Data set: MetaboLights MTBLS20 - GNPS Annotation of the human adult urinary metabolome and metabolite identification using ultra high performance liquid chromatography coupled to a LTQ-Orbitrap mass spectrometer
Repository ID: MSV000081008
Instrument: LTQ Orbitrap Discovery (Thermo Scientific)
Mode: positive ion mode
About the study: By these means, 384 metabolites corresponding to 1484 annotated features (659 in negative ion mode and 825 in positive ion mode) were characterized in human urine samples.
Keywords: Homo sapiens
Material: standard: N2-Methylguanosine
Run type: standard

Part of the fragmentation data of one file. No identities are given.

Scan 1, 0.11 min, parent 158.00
mz,intensity
72.99,3
78.89,2
79.00,10
80.53,7
86.22,3
86.25,4
106.99,29
112.71,2
116.98,100
158.00,97

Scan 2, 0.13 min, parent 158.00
mz,intensity
72.99,3
79.00,14
80.52,6
86.22,3
86.24,6
86.25,2
86.27,2
106.99,28
116.98,100
145.44,3

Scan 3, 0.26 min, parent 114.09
mz,intensity
68.05,1
69.07,2
79.05,13
80.52,1
86.20,2
86.22,2
86.24,1
96.08,19
97.06,4
114.09,100

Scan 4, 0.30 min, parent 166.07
mz,intensity
80.52,2
86.20,2
86.24,3
110.04,2
149.05,100
166.07,44

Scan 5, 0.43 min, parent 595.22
mz,intensity
166.07,14
169.91,11
189.13,12
201.56,7
298.11,100
322.10,11
337.60,3
397.43,2
398.83,3
459.50,4

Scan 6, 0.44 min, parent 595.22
mz,intensity
166.07,15
169.91,23
189.05,3
189.13,15
194.00,5
194.08,3
201.57,10
298.11,100
322.09,14
459.51,3

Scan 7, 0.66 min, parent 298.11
mz,intensity
80.52,5
133.88,4
166.07,100
167.08,33
168.08,25
169.28,4
169.92,11
189.12,21
194.08,4
201.56,5

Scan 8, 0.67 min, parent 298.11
mz,intensity
80.52,5
86.20,4
166.07,100
167.08,34
168.08,30
169.91,25
189.07,6
189.13,29
189.18,6
201.56,15

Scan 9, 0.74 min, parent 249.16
mz,intensity
62.48,6
80.53,11
86.18,6
131.48,6
145.70,5
189.13,15
194.01,7
201.56,13
201.65,5
249.16,100

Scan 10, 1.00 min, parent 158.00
mz,intensity
79.00,14
80.52,4
86.20,4
86.22,4
105.45,3
106.99,32
109.38,4
116.98,100
123.41,4
158.00,98

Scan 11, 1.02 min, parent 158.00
mz,intensity
72.62,4
75.01,4
79.00,11
80.53,8
86.20,5
86.21,4
86.24,5
95.00,4
106.99,28
116.98,100

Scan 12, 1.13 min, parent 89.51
mz,intensity
50.77,6
55.47,6
61.88,6
68.99,11
78.00,13
80.53,19
83.00,79
86.22,9
86.25,12
89.51,100

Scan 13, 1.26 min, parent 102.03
mz,intensity
61.01,100
68.18,2
70.01,16
75.01,2
80.52,3
81.52,36
90.53,4
102.13,3

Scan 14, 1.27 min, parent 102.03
mz,intensity
61.01,100
70.01,17
75.01,3
79.49,2
80.52,6
81.52,37
90.53,4
93.90,2

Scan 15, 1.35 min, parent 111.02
mz,intensity
80.52,10
84.00,13
86.20,10
86.22,7
89.51,6
90.01,11
90.51,100
98.00,15
99.51,20
109.38,6

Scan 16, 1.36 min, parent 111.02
mz,intensity
79.00,7
80.53,5
83.05,6
84.00,14
84.64,6
86.23,6
90.01,11
90.51,100
98.00,18
99.51,16

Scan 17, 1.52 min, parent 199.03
mz,intensity
80.52,18
86.25,10
109.38,9
116.98,10
158.00,100
165.42,8
169.92,32
189.13,47
193.92,8
194.00,21

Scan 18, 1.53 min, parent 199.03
mz,intensity
80.52,12
86.25,10
158.00,100
169.92,44
189.09,10
189.11,38
189.14,38
193.18,9
193.93,7
194.00,11

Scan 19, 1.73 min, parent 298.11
mz,intensity
80.52,5
80.53,5
86.20,5
166.07,100
169.92,18
189.12,16
193.92,4
194.00,7
201.57,12
201.65,4

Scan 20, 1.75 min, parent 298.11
mz,intensity
80.52,6
80.53,6
166.07,100
169.92,11
189.08,5
189.12,23
189.19,4
201.55,5
201.57,6
201.66,5

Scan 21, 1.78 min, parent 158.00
mz,intensity
72.99,4
79.00,11
80.53,3
86.23,2
86.25,3
106.99,26
116.98,100
136.85,2
149.88,3
158.00,93

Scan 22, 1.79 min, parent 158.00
mz,intensity
72.99,6
77.93,2
79.00,10
80.52,6
89.25,3
106.99,27
116.98,100
142.87,2
145.71,3
158.00,4

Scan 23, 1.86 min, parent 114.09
mz,intensity
63.78,6
80.52,9
82.85,5
86.22,14
86.25,11
86.46,5
91.83,6
93.50,10
114.09,100
114.13,10
